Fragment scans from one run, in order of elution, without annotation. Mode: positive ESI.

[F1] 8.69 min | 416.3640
strong (>30%): 151.0756 416.3652
medium (5-30%): 123.0784 150.0671 152.0804 177.0900 191.1048 205.1195
weak (<5%): 135.0804 192.1094

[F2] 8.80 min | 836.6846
strong (>30%): 255.2327 283.2633 836.6839
medium (5-30%): 227.2001 256.2353 284.2666 311.2936

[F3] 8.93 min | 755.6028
strong (>30%): 755.5981
medium (5-30%): 283.2661
weak (<5%): 81.0719 137.1329 147.1227 151.0721 166.0949 255.2090 284.2640 752.6177

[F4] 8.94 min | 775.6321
strong (>30%): 255.2321 283.2632
medium (5-30%): 227.2002 256.2345 284.2680 311.2918

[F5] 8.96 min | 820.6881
strong (>30%): 820.6880
medium (5-30%): 255.2318 283.2624 284.2676
weak (<5%): 117.0903 256.2393 311.2936 816.6710 817.5999 817.6746

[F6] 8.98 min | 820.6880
strong (>30%): 820.6918
medium (5-30%): 117.0930 175.1354 227.2037 255.2301 283.2630 309.2795 311.2939 816.6542 817.6215

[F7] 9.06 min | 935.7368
strong (>30%): 283.2632
medium (5-30%): 255.2313 284.2661 311.2943
weak (<5%): 312.2984

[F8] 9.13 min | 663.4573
strong (>30%): 309.2784 310.2858 327.0799 383.1373 439.2060 440.2090 495.2657 551.3290 607.3926 663.4545

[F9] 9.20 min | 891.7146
strong (>30%): 283.2630
medium (5-30%): 255.2317 284.2658 311.2946 312.2972

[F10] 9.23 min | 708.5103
strong (>30%): 327.0774 439.2058 495.2652 551.3267 663.4493 664.4603
medium (5-30%): 496.2667 607.3836 665.4561 708.5146

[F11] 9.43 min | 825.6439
strong (>30%): 825.6430
weak (<5%): 255.2317 283.2637 284.2666 821.6966 822.7031

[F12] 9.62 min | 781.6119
strong (>30%): 781.6154
weak (<5%): 83.0848 283.2607 284.2691 311.2924 312.2963 538.5120 539.5247 777.6868 778.6486

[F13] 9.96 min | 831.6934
strong (>30%): 283.2628 311.2939
medium (5-30%): 284.2665 312.2970

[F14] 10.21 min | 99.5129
strong (>30%): 88.0061 96.0092 97.0089
medium (5-30%): 74.9367 78.0004 89.9461 98.0071

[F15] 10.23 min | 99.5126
strong (>30%): 87.0044 96.0105 97.0099
medium (5-30%): 77.9990 92.9488 93.9547 98.0088

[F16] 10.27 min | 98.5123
strong (>30%): 87.0041 96.0094
medium (5-30%): 78.0029 88.0049 88.9497 92.8795 95.0164 97.0087
weak (<5%): 92.9517

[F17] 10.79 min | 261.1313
strong (>30%): 261.1322
medium (5-30%): 95.0867 132.8984 141.9809 179.9717 186.9338 214.9424 215.9082 219.9299 258.1106

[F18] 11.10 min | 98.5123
strong (>30%): 87.0049 96.0092
medium (5-30%): 86.0079 86.9611

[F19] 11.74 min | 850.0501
strong (>30%): 283.2625 311.2942 808.0011
medium (5-30%): 284.2691 312.2965
weak (<5%): 675.9860 809.0115

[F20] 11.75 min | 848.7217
strong (>30%): 283.2641 311.2950 807.9996 848.7198
medium (5-30%): 284.2669 312.2966 809.0105

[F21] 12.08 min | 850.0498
strong (>30%): 283.2642 311.2932 808.0008
medium (5-30%): 245.9363 284.2680 312.2943 808.9955
weak (<5%): 675.9817

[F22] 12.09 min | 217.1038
strong (>30%): 217.1028
medium (5-30%): 201.1518

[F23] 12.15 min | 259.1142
strong (>30%): 259.1169
medium (5-30%): 159.1149 225.8799 257.2968

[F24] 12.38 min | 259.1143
strong (>30%): 259.1155
medium (5-30%): 86.0612 89.0611 138.0406 189.1286 200.9112 232.8962 240.2666 252.9480
weak (<5%): 234.9524

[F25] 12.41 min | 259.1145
strong (>30%): 259.1155
medium (5-30%): 208.8875 218.0811 225.8918 226.8915 243.8891 253.8798 257.2550

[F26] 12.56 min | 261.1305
strong (>30%): 261.1301
medium (5-30%): 190.1147 209.8866 226.8940 236.8801 237.8687 259.1140
weak (<5%): 115.9784

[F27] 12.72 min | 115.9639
strong (>30%): 74.9373 115.9629
medium (5-30%): 91.9018 91.9482 92.9531 94.9503 110.9590 112.8701 113.0340
weak (<5%): 102.9435

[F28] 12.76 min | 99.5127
strong (>30%): 97.0105
medium (5-30%): 87.0061 90.9450 96.0088

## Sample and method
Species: Homo sapiens
MS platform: maXis
Study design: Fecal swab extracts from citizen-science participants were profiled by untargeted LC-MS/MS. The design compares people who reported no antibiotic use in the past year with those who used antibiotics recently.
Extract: 90% ethanol
Method: RP C18 LC-MS/MS positive, maXis qTOF
Material: feces (swab extract)
Title: AMG 500 antibiotics 09222016
Accession: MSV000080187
